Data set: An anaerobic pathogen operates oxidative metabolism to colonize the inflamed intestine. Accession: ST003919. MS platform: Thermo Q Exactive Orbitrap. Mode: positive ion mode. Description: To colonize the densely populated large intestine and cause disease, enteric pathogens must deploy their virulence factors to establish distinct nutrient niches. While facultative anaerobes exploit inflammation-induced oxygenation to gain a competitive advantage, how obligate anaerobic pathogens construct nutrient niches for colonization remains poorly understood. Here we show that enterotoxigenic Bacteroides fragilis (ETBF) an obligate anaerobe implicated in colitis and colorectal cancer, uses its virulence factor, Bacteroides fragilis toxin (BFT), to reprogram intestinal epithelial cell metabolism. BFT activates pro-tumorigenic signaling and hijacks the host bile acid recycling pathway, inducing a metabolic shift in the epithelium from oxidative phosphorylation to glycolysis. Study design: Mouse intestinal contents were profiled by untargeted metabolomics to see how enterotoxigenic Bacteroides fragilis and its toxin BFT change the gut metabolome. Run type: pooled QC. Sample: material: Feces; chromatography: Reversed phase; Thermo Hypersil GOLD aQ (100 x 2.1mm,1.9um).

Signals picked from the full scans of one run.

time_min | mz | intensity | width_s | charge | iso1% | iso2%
7.19 | 207.1380 | 1.0e6 | 1 | - | - | -
7.20 | 387.2012 | 1.0e6 | 3 | 1 | 20 | -
7.20 | 83.0609 | 9.6e5 | 6 | 1 | 7 | -
7.20 | 146.0601 | 7.8e6 | 2 | 1 | 12 | -
7.20 | 118.0862 | 1.9e6 | 2 | - | - | -
7.20 | 174.0551 | 1.9e6 | 1 | 1 | 14 | -
7.20 | 248.1143 | 1.3e6 | 3 | 1 | 11 | 5
7.20 | 207.1381 | 1.1e6 | 2 | 1 | 16 | -
7.20 | 566.1587 | 8.3e5 | 3 | 1 | 21 | -
7.21 | 214.0475 | 5.5e6 | 2 | 1 | 11 | -
7.21 | 495.7720 | 2.1e6 | 3 | 2 | 53 | -
7.21 | 405.1057 | 8.7e5 | 3 | 1 | 27 | -
7.22 | 394.7425 | 7.8e5 | 6 | 2 | 35 | -
7.23 | 435.2582 | 2.4e6 | 3 | 2 | 44 | -
7.23 | 431.0973 | 5.4e6 | 3 | 1 | 22 | 3
7.23 | 118.0862 | 1.9e6 | 3 | - | - | -
7.24 | 330.2386 | 1.3e6 | 3 | 1 | 17 | -
7.24 | 460.7454 | 7.6e5 | 3 | 2 | 44 | -
7.27 | 279.1704 | 1.9e6 | 3 | 1 | 17 | -
7.29 | 587.1373 | 9.9e5 | 4 | 1 | 32 | -
7.29 | 85.0846 | 8.8e5 | 2 | - | - | -
7.29 | 432.2804 | 8.3e5 | 3 | 1 | 17 | -
7.32 | 417.1180 | 1.8e6 | 3 | 1 | 22 | 3
7.36 | 83.0609 | 7.6e5 | 3 | - | - | -
7.38 | 460.2766 | 1.3e6 | 2 | 2 | 45 | -
7.39 | 209.1173 | 2.3e6 | 9 | 1 | 13 | -
7.39 | 227.1279 | 1.2e6 | 3 | 1 | 13 | -
7.39 | 276.1582 | 7.6e5 | 2 | 2 | 29 | -
7.40 | 382.1496 | 1.1e6 | 3 | 1 | 20 | 5
7.40 | 118.0862 | 1.9e6 | 7 | - | - | -
7.40 | 83.0609 | 8.7e5 | 2 | - | - | -
7.40 | 440.6204 | 8.4e5 | 4 | - | - | -
7.40 | 440.8211 | 8.4e5 | 4 | - | - | -
7.40 | 458.2650 | 8.2e5 | 4 | 1 | 25 | -
7.42 | 247.1442 | 1.8e6 | 5 | - | - | -
7.42 | 316.1213 | 1.2e6 | 3 | 1 | 14 | 6
7.42 | 550.7745 | 7.7e5 | 4 | 1 | 11 | -
7.42 | 83.0609 | 8.9e5 | 1 | - | - | -
7.42 | 550.5237 | 7.8e5 | 4 | 1 | 15 | -
7.42 | 497.1337 | 7.8e5 | 5 | 1 | 21 | -
7.43 | 241.1071 | 1.3e6 | 3 | 1 | 12 | -
7.44 | 320.7232 | 8.0e5 | 3 | 2 | 32 | -
7.44 | 258.1337 | 7.6e5 | 3 | - | - | -
7.45 | 297.1445 | 7.8e5 | 3 | 1 | 14 | -
7.45 | 461.1078 | 1.3e6 | 3 | 1 | 27 | 5
7.46 | 247.6459 | 9.0e5 | 8 | - | - | -
7.46 | 338.1709 | 1.3e6 | 3 | 1 | 19 | -
7.47 | 118.0862 | 1.9e6 | 6 | - | - | -
7.47 | 83.0609 | 8.8e5 | 3 | - | - | -
7.48 | 349.1506 | 1.6e6 | 3 | 1 | 16 | -
7.48 | 565.1553 | 1.6e6 | 3 | 1 | 28 | -
7.48 | 597.1451 | 8.6e5 | 3 | 1 | 30 | -
7.48 | 614.1716 | 7.9e5 | 3 | 1 | 27 | -
7.49 | 207.0653 | 8.5e5 | 3 | 1 | 12 | -
7.49 | 249.1098 | 1.6e6 | 3 | 1 | 13 | -
7.49 | 244.1544 | 8.3e5 | 3 | - | - | -
7.54 | 417.2349 | 2.4e6 | 3 | 2 | 44 | -
7.56 | 425.7663 | 8.7e5 | 3 | 2 | 46 | -
7.59 | 439.1840 | 4.8e6 | 3 | 1 | 24 | 3
7.60 | 462.2597 | 7.9e5 | 3 | 1 | 28 | -
7.61 | 118.0862 | 2.0e6 | 3 | - | - | -
7.62 | 410.2272 | 8.8e5 | 3 | 2 | 40 | -
7.63 | 258.2064 | 1.7e6 | 3 | 1 | 16 | -
7.67 | 428.2743 | 9.0e5 | 2 | 2 | 44 | -
7.67 | 400.7714 | 1.0e6 | 2 | 2 | 41 | -
7.67 | 279.1704 | 1.9e6 | 3 | 1 | 18 | -
7.67 | 702.3308 | 1.3e6 | 2 | 3 | 100 | -
7.67 | 330.2388 | 1.2e6 | 3 | 1 | 18 | -
7.71 | 469.6018 | 2.1e6 | 3 | 3 | 77 | -
7.71 | 703.8988 | 1.4e6 | 3 | 2 | 72 | -
7.71 | 352.4530 | 9.6e5 | 3 | 2 | 28 | -
7.72 | 118.0862 | 1.9e6 | 8 | - | - | -
7.75 | 476.3065 | 8.0e5 | 3 | 1 | 22 | -
7.75 | 221.6387 | 2.8e6 | 3 | 2 | 28 | -
7.76 | 83.0609 | 9.7e5 | 14 | - | - | -
7.80 | 354.2079 | 9.1e5 | 2 | 2 | 37 | -
7.82 | 565.1554 | 1.8e6 | 3 | 1 | 28 | 5
7.83 | 272.1129 | 1.0e6 | 3 | 1 | 13 | -
7.85 | 252.0867 | 1.5e6 | 3 | 1 | 15 | -
7.85 | 356.2054 | 1.2e6 | 3 | 2 | 31 | -
7.87 | 577.2337 | 2.0e6 | 3 | 1 | 24 | 9
7.87 | 555.2519 | 2.8e6 | 3 | 1 | 22 | 8
7.88 | 437.2650 | 1.5e6 | 3 | 2 | 39 | -
7.90 | 83.0609 | 8.4e5 | 9 | - | - | -
7.91 | 413.1742 | 1.2e6 | 3 | 1 | 20 | 5
7.92 | 349.1507 | 8.7e5 | 3 | 1 | 18 | -
7.95 | 321.2174 | 7.7e5 | 3 | 1 | 17 | -
7.96 | 559.3089 | 8.4e5 | 3 | 1 | 25 | 5
8.00 | 438.7507 | 2.5e6 | 3 | 2 | 42 | -
8.02 | 459.1796 | 2.7e6 | 3 | 1 | 20 | 4
8.02 | 481.1617 | 1.4e6 | 3 | 1 | 21 | 4
8.03 | 297.1446 | 3.0e6 | 3 | 1 | 15 | -
8.03 | 319.1265 | 1.2e6 | 3 | 1 | 17 | -
8.03 | 316.2231 | 1.2e6 | 3 | 1 | 16 | -
8.04 | 645.3819 | 3.7e6 | 3 | 1 | 29 | 6
8.04 | 472.2808 | 8.5e5 | 3 | 1 | 36 | -
8.04 | 667.3638 | 7.8e5 | 3 | 1 | 33 | 6
8.04 | 83.0609 | 9.2e5 | 3 | - | - | -
8.05 | 479.7822 | 2.1e6 | 3 | 2 | 48 | -
8.06 | 548.3243 | 4.0e6 | 3 | 2 | 58 | -
8.09 | 118.0862 | 1.9e6 | 13 | - | - | -
8.12 | 302.2076 | 2.2e6 | 3 | 1 | 16 | -
8.12 | 586.3198 | 1.3e6 | 2 | 2 | 66 | -
8.13 | 279.1705 | 1.9e6 | 3 | 1 | 18 | -
8.13 | 581.3131 | 2.6e6 | 3 | 2 | 61 | -
8.16 | 83.0609 | 7.9e5 | 4 | - | - | -
8.17 | 118.0862 | 1.9e6 | 6 | - | - | -
8.20 | 83.0609 | 8.9e5 | 6 | - | - | -
8.21 | 85.0846 | 8.0e5 | 4 | 1 | 3 | -
8.22 | 365.1708 | 8.6e5 | 3 | 1 | 18 | -
8.24 | 279.1704 | 9.1e5 | 3 | 1 | 15 | -
8.25 | 226.1439 | 1.3e6 | 3 | 1 | 13 | -
8.25 | 338.7234 | 1.0e6 | 3 | 2 | 33 | -
8.26 | 118.0862 | 1.8e6 | 2 | - | - | -
8.27 | 438.2388 | 1.4e6 | 6 | 1 | 26 | -
8.28 | 416.2502 | 1.2e6 | 3 | 2 | 45 | -
8.29 | 222.0762 | 1.2e6 | 3 | 1 | 13 | -
8.34 | 162.0550 | 7.9e5 | 2 | - | - | -
8.35 | 565.6029 | 7.6e5 | 3 | 1 | 19 | -
8.37 | 85.0846 | 8.1e5 | 2 | - | - | -
8.38 | 118.0862 | 2.0e6 | 9 | - | - | -
8.38 | 147.0440 | 1.1e6 | 2 | 1 | 11 | -
8.38 | 292.2018 | 9.6e5 | 3 | 1 | 19 | -
8.39 | 332.2179 | 1.7e6 | 3 | 1 | 15 | -
8.40 | 83.0609 | 9.6e5 | 8 | - | - | -
8.42 | 271.0600 | 2.2e6 | 3 | 1 | 15 | -
8.42 | 491.7367 | 7.7e5 | 3 | 2 | 43 | -
8.44 | 83.0609 | 8.9e5 | 2 | - | - | -
8.44 | 323.1601 | 8.2e5 | 3 | 1 | 18 | -
8.44 | 607.2969 | 6.1e6 | 3 | 3 | 103 | -
8.45 | 455.9751 | 6.1e6 | 3 | - | - | -
8.45 | 455.7245 | 5.9e6 | 3 | 2 | 63 | -
8.45 | 910.4414 | 1.4e6 | 3 | 2 | 105 | -
8.45 | 456.4765 | 1.3e6 | 3 | - | - | -
8.45 | 444.7505 | 9.7e5 | 3 | 2 | 48 | -
8.45 | 83.0609 | 9.2e5 | 2 | - | - | -
8.46 | 118.0862 | 1.9e6 | 4 | - | - | -
8.46 | 585.3299 | 1.1e6 | 3 | 2 | 66 | -
8.48 | 83.0609 | 8.7e5 | 1 | - | - | -
8.48 | 318.1812 | 8.1e5 | 3 | 1 | 20 | -
8.49 | 439.1864 | 9.4e5 | 3 | 1 | 27 | -
8.50 | 83.0609 | 8.4e5 | 1 | - | - | -
8.51 | 423.1890 | 2.5e6 | 3 | 1 | 22 | 3
8.51 | 235.1078 | 2.3e6 | 3 | 1 | 14 | -
8.51 | 316.2231 | 8.2e5 | 3 | 1 | 17 | -
8.52 | 441.1821 | 2.0e6 | 3 | 1 | 19 | 37
8.52 | 302.2074 | 1.2e6 | 3 | 1 | 14 | -
8.52 | 348.2080 | 1.9e6 | 3 | 2 | 32 | -
8.52 | 83.0609 | 9.7e5 | 2 | - | - | -
8.52 | 118.0862 | 2.0e6 | 6 | - | - | -
8.52 | 695.4088 | 8.0e5 | 3 | 1 | 31 | 8
8.55 | 83.0609 | 9.7e5 | 6 | - | - | -
8.58 | 291.0976 | 2.5e6 | 3 | 1 | 15 | -
8.60 | 380.2180 | 8.3e5 | 3 | 1 | 22 | -
8.62 | 85.0846 | 7.7e5 | 2 | - | - | -
8.63 | 403.2553 | 2.4e6 | 3 | 1 | 17 | 2
8.64 | 520.2810 | 1.4e6 | 3 | 1 | 29 | 5
8.64 | 468.2496 | 3.3e6 | 3 | 1 | 27 | 5
8.65 | 83.0609 | 8.7e5 | 2 | - | - | -
8.66 | 397.1794 | 1.1e6 | 4 | 1 | 21 | 5
8.69 | 521.1488 | 2.0e6 | 3 | 1 | 19 | 33
8.72 | 83.0609 | 9.4e5 | 4 | - | - | -
8.73 | 453.2344 | 9.6e5 | 3 | 1 | 24 | -
8.74 | 361.2158 | 2.2e6 | 3 | 2 | 40 | -
8.75 | 118.0862 | 2.0e6 | 11 | - | - | -
8.76 | 599.8565 | 7.0e6 | 3 | 2 | 65 | -
8.76 | 433.1130 | 1.1e6 | 3 | 1 | 23 | -
8.78 | 118.0862 | 1.9e6 | 2 | - | - | -
8.79 | 224.0377 | 1.4e6 | 3 | 1 | 10 | 6
8.79 | 447.0923 | 5.9e6 | 3 | 1 | 23 | 3
8.81 | 232.0970 | 1.7e6 | 4 | 1 | 16 | -
8.81 | 427.1666 | 1.1e6 | 3 | 1 | 17 | 37
8.81 | 344.2544 | 9.0e5 | 3 | 1 | 19 | -
8.81 | 83.0609 | 8.9e5 | 3 | - | - | -
8.81 | 500.9248 | 7.7e5 | 5 | 3 | 78 | -
8.82 | 118.0862 | 1.9e6 | 3 | - | - | -
8.84 | 515.2577 | 5.3e6 | 3 | 2 | 59 | -
8.84 | 83.0609 | 9.1e5 | 3 | - | - | -
8.89 | 118.0862 | 2.0e6 | 8 | - | - | -
8.90 | 83.0609 | 9.2e5 | 3 | - | - | -
8.94 | 599.3401 | 1.2e6 | 3 | 1 | 28 | 5
8.97 | 182.1905 | 8.6e5 | 4 | 1 | 13 | -
8.98 | 503.1186 | 1.3e6 | 3 | 1 | 24 | 5
9.03 | 640.8553 | 8.4e5 | 3 | 2 | 63 | -
9.04 | 427.5727 | 8.3e5 | 3 | 3 | 66 | -
9.06 | 83.0609 | 9.7e5 | 9 | - | - | -
9.07 | 510.6159 | 1.3e6 | 5 | 3 | 83 | -
9.07 | 255.0652 | 4.8e6 | 1 | - | - | -
9.08 | 255.0652 | 6.5e6 | 2 | 1 | 17 | 1
9.08 | 118.0862 | 2.0e6 | 7 | - | - | -
9.10 | 335.0220 | 5.9e6 | 3 | 1 | 15 | 4
9.11 | 472.7694 | 3.0e6 | 3 | 2 | 53 | -
9.11 | 639.3237 | 1.5e6 | 16 | 1 | 34 | 8
9.12 | 83.0609 | 1.1e6 | 3 | - | - | -
9.13 | 239.1391 | 3.2e6 | 3 | 1 | 13 | -
9.13 | 232.0969 | 2.7e6 | 3 | 1 | 13 | -
9.16 | 83.0609 | 9.8e5 | 3 | - | - | -
9.18 | 83.0609 | 8.7e5 | 7 | - | - | -
9.19 | 443.1614 | 8.6e5 | 3 | 1 | 19 | 37
9.28 | 118.0862 | 2.0e6 | 7 | - | - | -
9.28 | 285.0758 | 1.4e6 | 3 | 1 | 18 | -
9.33 | 350.2073 | 1.3e6 | 3 | 1 | 20 | -
9.34 | 163.1329 | 2.0e6 | 12 | - | - | -
9.34 | 83.0609 | 9.5e5 | 5 | - | - | -
9.34 | 118.0862 | 1.9e6 | 4 | - | - | -
9.38 | 236.1129 | 2.3e6 | 4 | 1 | 10 | 1
9.39 | 83.0609 | 8.5e5 | 2 | - | - | -
9.41 | 564.5987 | 9.4e5 | 3 | 3 | 102 | -
9.41 | 538.7982 | 7.6e5 | 3 | 2 | 63 | -
9.42 | 83.0609 | 9.5e5 | 2 | - | - | -
9.46 | 385.2122 | 2.5e6 | 3 | 1 | 25 | 2
9.46 | 83.0609 | 9.9e5 | 4 | - | - | -
9.47 | 163.1330 | 2.9e6 | 12 | 1 | 9 | -
9.52 | 594.6565 | 2.6e6 | 3 | 3 | 91 | -
9.52 | 446.2442 | 1.2e6 | 3 | 2 | 52 | -
9.52 | 446.4949 | 1.2e6 | 3 | - | - | -
9.52 | 891.4808 | 8.1e5 | 3 | 2 | 110 | -
9.53 | 366.1548 | 1.0e6 | 3 | 1 | 20 | -
9.55 | 477.2709 | 2.2e6 | 11 | - | - | -
9.55 | 118.0862 | 2.0e6 | 11 | - | - | -
9.56 | 83.0609 | 9.3e5 | 3 | - | - | -
9.58 | 403.1024 | 1.2e6 | 4 | 1 | 22 | -
9.59 | 83.0609 | 9.3e5 | 3 | - | - | -
9.61 | 83.0609 | 9.2e5 | 4 | - | - | -
9.65 | 181.0860 | 1.1e6 | 3 | 1 | 11 | -
9.66 | 271.0601 | 5.1e6 | 3 | 1 | 17 | 1
9.69 | 243.0878 | 2.0e6 | 4 | 1 | 13 | -
9.70 | 465.2346 | 1.0e6 | 3 | 1 | 24 | 4
9.72 | 234.1489 | 9.9e5 | 4 | 1 | 16 | -
9.72 | 83.0609 | 1.0e6 | 1 | - | - | -
9.74 | 413.1741 | 6.3e6 | 3 | 1 | 19 | 4
9.74 | 435.1561 | 2.3e6 | 3 | 1 | 22 | 5
9.74 | 118.0862 | 2.0e6 | 1 | - | - | -
9.74 | 283.1111 | 1.2e6 | 3 | 1 | 12 | 5
9.78 | 118.0862 | 2.0e6 | 3 | - | - | -
9.83 | 118.0862 | 2.0e6 | 2 | - | - | -
9.85 | 513.2996 | 2.4e6 | 4 | 1 | 29 | 5
9.90 | 118.0862 | 1.9e6 | 4 | - | - | -
9.90 | 484.2806 | 1.6e6 | 4 | 1 | 28 | -
9.92 | 467.2501 | 1.4e6 | 3 | 1 | 23 | 3
9.94 | 118.0862 | 2.0e6 | 4 | - | - | -
9.94 | 311.1464 | 1.9e6 | 3 | - | - | -
9.95 | 289.1645 | 1.8e6 | 3 | 1 | 15 | -
9.95 | 306.1911 | 1.6e6 | 3 | 1 | 15 | -
9.97 | 477.3052 | 3.9e6 | 3 | 2 | 51 | -
9.97 | 521.8060 | 1.1e6 | 3 | 2 | 56 | -
9.98 | 533.8039 | 9.4e5 | 3 | 2 | 71 | -
9.98 | 459.1285 | 1.3e6 | 3 | 1 | 29 | 5
9.98 | 534.0547 | 1.1e6 | 3 | - | - | -
10.00 | 83.0609 | 1.1e6 | 16 | - | - | -
10.03 | 587.8287 | 8.7e5 | 3 | 2 | 60 | -
10.03 | 118.0862 | 2.1e6 | 4 | - | - | -
10.05 | 83.0609 | 1.0e6 | 3 | - | - | -
10.10 | 586.3125 | 1.2e6 | 3 | 3 | 94 | -
10.11 | 901.4123 | 8.9e5 | 3 | 1 | 49 | 9
10.18 | 549.3206 | 1.7e6 | 3 | 1 | 27 | 5
10.18 | 689.3725 | 7.8e5 | 2 | 3 | 116 | -
10.19 | 83.0609 | 1.1e6 | 13 | 1 | 2 | 2
10.23 | 118.0862 | 2.0e6 | 2 | - | - | -
10.24 | 118.0861 | 2.0e6 | 2 | - | - | -
10.25 | 234.1488 | 3.1e6 | 3 | 1 | 15 | 1
10.25 | 396.1713 | 1.7e6 | 3 | - | - | -
10.26 | 519.1133 | 1.4e6 | 3 | 1 | 26 | 7
10.28 | 609.2509 | 7.6e5 | 3 | 1 | 28 | 9
10.29 | 324.2168 | 1.1e6 | 3 | 1 | 21 | -
10.29 | 118.0861 | 2.0e6 | 2 | - | - | -
10.33 | 118.0862 | 2.0e6 | 2 | - | - | -
10.36 | 616.8191 | 8.5e5 | 3 | 2 | 66 | -
10.38 | 118.0862 | 2.1e6 | 3 | - | - | -
10.39 | 659.3688 | 8.4e5 | 3 | 3 | 110 | -
10.42 | 83.0609 | 1.1e6 | 11 | - | - | -
10.43 | 763.3982 | 1.5e6 | 3 | 2 | 47 | -
10.43 | 763.6489 | 1.2e6 | 3 | 1 | 3 | -
10.43 | 118.0862 | 2.2e6 | 3 | - | - | -
10.46 | 118.0862 | 1.9e6 | 2 | - | - | -
10.49 | 118.0862 | 1.9e6 | 1 | - | - | -
10.51 | 642.2770 | 1.5e6 | 3 | 1 | 39 | 9
10.51 | 83.0609 | 1.1e6 | 3 | - | - | -
10.53 | 171.1492 | 1.1e6 | 4 | 1 | 11 | -
10.53 | 227.1278 | 5.0e6 | 3 | - | - | -
10.53 | 267.1203 | 3.1e6 | 3 | - | - | -
10.53 | 262.1649 | 2.9e6 | 3 | 1 | 16 | -
10.53 | 118.0862 | 2.2e6 | 4 | - | - | -
10.53 | 245.1384 | 1.3e6 | 3 | 1 | 15 | -
10.53 | 351.0169 | 4.9e6 | 3 | 1 | 15 | 5
10.54 | 642.8692 | 1.5e6 | 3 | 2 | 74 | -
10.56 | 83.0609 | 1.2e6 | 8 | - | - | -
10.58 | 271.0601 | 2.9e6 | 3 | 1 | 17 | -
10.58 | 611.2667 | 1.1e6 | 3 | 1 | 27 | 7
10.59 | 118.0862 | 2.1e6 | 8 | - | - | -
10.59 | 788.4301 | 1.1e6 | 3 | 1 | 42 | 11
10.62 | 532.2941 | 8.4e5 | 3 | 1 | 24 | -
10.64 | 260.1494 | 1.6e6 | 3 | 1 | 15 | -
10.68 | 83.0609 | 1.2e6 | 6 | - | - | -
10.71 | 349.1791 | 1.7e6 | 3 | 1 | 17 | -
10.71 | 255.0652 | 9.0e5 | 3 | 1 | 16 | -
10.72 | 118.0862 | 2.0e6 | 1 | - | - | -
10.74 | 118.0861 | 2.0e6 | 2 | - | - | -
10.79 | 724.3729 | 2.5e6 | 3 | 2 | 47 | -
10.79 | 724.1222 | 1.5e6 | 3 | 2 | 130 | -
10.79 | 965.1603 | 1.5e6 | 3 | 3 | 137 | -
10.80 | 118.0861 | 2.0e6 | 2 | - | - | -
10.80 | 325.1504 | 1.0e6 | 3 | 1 | 19 | -
10.80 | 740.6544 | 9.8e5 | 3 | 2 | 51 | -
10.80 | 740.9050 | 7.8e5 | 3 | - | - | -
10.85 | 651.3598 | 1.3e6 | 9 | 1 | 33 | 8
10.92 | 260.1493 | 1.1e6 | 4 | 1 | 12 | -
10.93 | 118.0862 | 2.0e6 | 2 | - | - | -
10.96 | 118.0862 | 2.1e6 | 2 | - | - | -
10.97 | 613.2825 | 8.8e5 | 3 | 1 | 31 | 7
11.01 | 319.1652 | 1.5e6 | 3 | 1 | 18 | -
11.04 | 118.0862 | 2.4e6 | 4 | - | - | -
11.06 | 118.0861 | 2.5e6 | 1 | - | - | -
11.06 | 277.0470 | 4.2e6 | 3 | 1 | 14 | -
11.06 | 83.0609 | 1.5e6 | 19 | - | - | -
11.07 | 531.1050 | 4.0e6 | 3 | 1 | 35 | 7
11.07 | 118.0861 | 2.5e6 | 2 | - | - | -
11.08 | 257.0722 | 1.6e6 | 4 | - | - | -
11.08 | 106.0863 | 8.4e5 | 23 | - | - | -
11.09 | 549.3203 | 9.5e5 | 3 | 1 | 26 | -
11.09 | 85.0846 | 9.2e5 | 7 | - | - | -
11.09 | 118.0861 | 2.3e6 | 2 | - | - | -
11.09 | 218.2115 | 7.8e5 | 3 | - | - | -
11.11 | 531.3098 | 2.4e6 | 3 | - | - | -
11.11 | 262.1648 | 1.6e6 | 3 | 1 | 15 | -
11.11 | 83.0609 | 1.5e6 | 11 | - | - | -
11.12 | 118.0861 | 2.3e6 | 2 | - | - | -
11.13 | 441.2019 | 3.1e6 | 3 | 1 | 26 | 4
11.13 | 616.2219 | 1.4e6 | 4 | 1 | 30 | 6
11.13 | 594.2401 | 1.2e6 | 3 | 1 | 28 | 6
11.13 | 613.2621 | 1.8e6 | 4 | - | - | -
11.13 | 628.2930 | 9.8e5 | 3 | 2 | 49 | -
11.17 | 411.1914 | 8.5e6 | 3 | 1 | 25 | 3
11.17 | 118.0862 | 2.1e6 | 3 | - | - | -
11.18 | 433.1734 | 1.0e6 | 3 | 1 | 26 | -
11.19 | 257.0808 | 8.0e6 | 4 | 1 | 16 | 1
11.20 | 711.7038 | 1.9e6 | 3 | 3 | 119 | -
11.22 | 489.3071 | 8.7e5 | 9 | 1 | 31 | 4
11.22 | 216.1595 | 7.7e5 | 4 | 1 | 13 | -
11.23 | 260.1493 | 1.5e6 | 3 | 1 | 12 | -
11.26 | 613.2824 | 9.0e5 | 3 | 1 | 31 | 6
11.26 | 349.2584 | 1.3e6 | 3 | 1 | 17 | -
11.26 | 434.1810 | 9.8e5 | 3 | 1 | 22 | 3
11.29 | 118.0862 | 2.2e6 | 6 | - | - | -
11.29 | 287.0549 | 1.1e6 | 3 | 1 | 15 | -
11.32 | 83.0609 | 1.2e6 | 3 | - | - | -
11.32 | 425.5798 | 8.0e5 | 3 | 3 | 60 | -
11.33 | 612.3715 | 4.0e6 | 3 | 2 | 64 | -
11.34 | 533.3255 | 1.0e6 | 3 | 1 | 30 | 6
11.34 | 643.2927 | 9.6e5 | 3 | 1 | 35 | 9
11.34 | 83.0608 | 1.2e6 | 1 | - | - | -
11.36 | 442.1641 | 3.7e6 | 3 | 1 | 20 | 4
11.36 | 464.1461 | 1.7e6 | 3 | 1 | 19 | 4
11.37 | 664.8274 | 1.7e6 | 3 | 2 | 75 | -
11.38 | 83.0608 | 1.2e6 | 3 | - | - | -
11.38 | 990.9533 | 1.9e6 | 3 | 2 | 105 | -
11.41 | 118.0861 | 2.2e6 | 2 | - | - | -
11.42 | 83.0608 | 1.1e6 | 2 | - | - | -
11.43 | 740.4299 | 1.1e6 | 3 | 2 | 87 | -
11.43 | 903.3784 | 9.3e5 | 3 | 1 | 54 | 17
11.44 | 463.1838 | 3.3e6 | 4 | 1 | 24 | -
11.44 | 83.0609 | 1.2e6 | 5 | - | - | -
11.46 | 118.0861 | 2.4e6 | 5 | - | - | -
11.48 | 319.1652 | 1.2e6 | 3 | 1 | 18 | -
11.48 | 307.0576 | 8.2e5 | 4 | 1 | 16 | -
11.53 | 118.0862 | 2.2e6 | 3 | - | - | -
11.55 | 475.1235 | 1.0e6 | 3 | 1 | 27 | -
11.57 | 349.2583 | 2.4e6 | 3 | 1 | 20 | -
11.58 | 498.2883 | 4.6e6 | 7 | 1 | 30 | -
11.58 | 83.0609 | 1.6e6 | 4 | - | - | -
11.58 | 516.2989 | 8.3e5 | 4 | 1 | 30 | -
11.59 | 944.9593 | 1.5e6 | 4 | 2 | 92 | -
11.59 | 618.2375 | 2.4e6 | 8 | 1 | 30 | 5
11.59 | 919.4194 | 1.3e6 | 4 | 2 | 93 | -
11.60 | 596.2558 | 2.3e6 | 6 | - | - | -
11.60 | 927.9327 | 1.3e6 | 4 | 2 | 112 | -
11.60 | 462.2671 | 7.6e5 | 6 | 1 | 32 | -
11.61 | 650.7237 | 8.6e5 | 3 | 1 | 11 | -
11.62 | 83.0608 | 1.6e6 | 3 | - | - | -
11.62 | 85.0846 | 9.2e5 | 8 | - | - | -
11.62 | 650.3896 | 8.3e5 | 4 | 1 | 25 | -
11.64 | 480.2778 | 1.7e6 | 7 | 1 | 30 | 5
11.66 | 403.1023 | 1.2e6 | 3 | 1 | 26 | -
11.67 | 825.5079 | 1.1e6 | 3 | 1 | 48 | 12
11.68 | 83.0609 | 1.4e6 | 3 | - | - | -
11.69 | 118.0862 | 2.2e6 | 2 | - | - | -
11.69 | 321.1809 | 1.7e6 | 3 | 1 | 18 | -
11.69 | 627.5372 | 1.5e6 | 3 | - | - | -
11.69 | 784.1697 | 1.3e6 | 3 | 2 | 54 | -
11.69 | 784.4204 | 1.2e6 | 3 | 1 | 5 | -
11.69 | 523.2831 | 1.1e6 | 3 | - | - | -
11.70 | 627.7378 | 1.4e6 | 3 | - | - | -
11.70 | 627.9384 | 9.8e5 | 3 | - | - | -
11.70 | 523.1159 | 9.7e5 | 3 | 3 | 73 | -
11.70 | 627.3367 | 8.4e5 | 3 | 1 | 21 | -
11.70 | 783.9190 | 7.6e5 | 3 | 1 | 46 | -
11.73 | 118.0862 | 2.2e6 | 1 | - | - | -
11.75 | 309.0869 | 1.7e6 | 4 | 1 | 18 | -
11.79 | 118.0862 | 2.3e6 | 2 | - | - | -
11.79 | 362.2172 | 8.2e5 | 3 | - | - | -
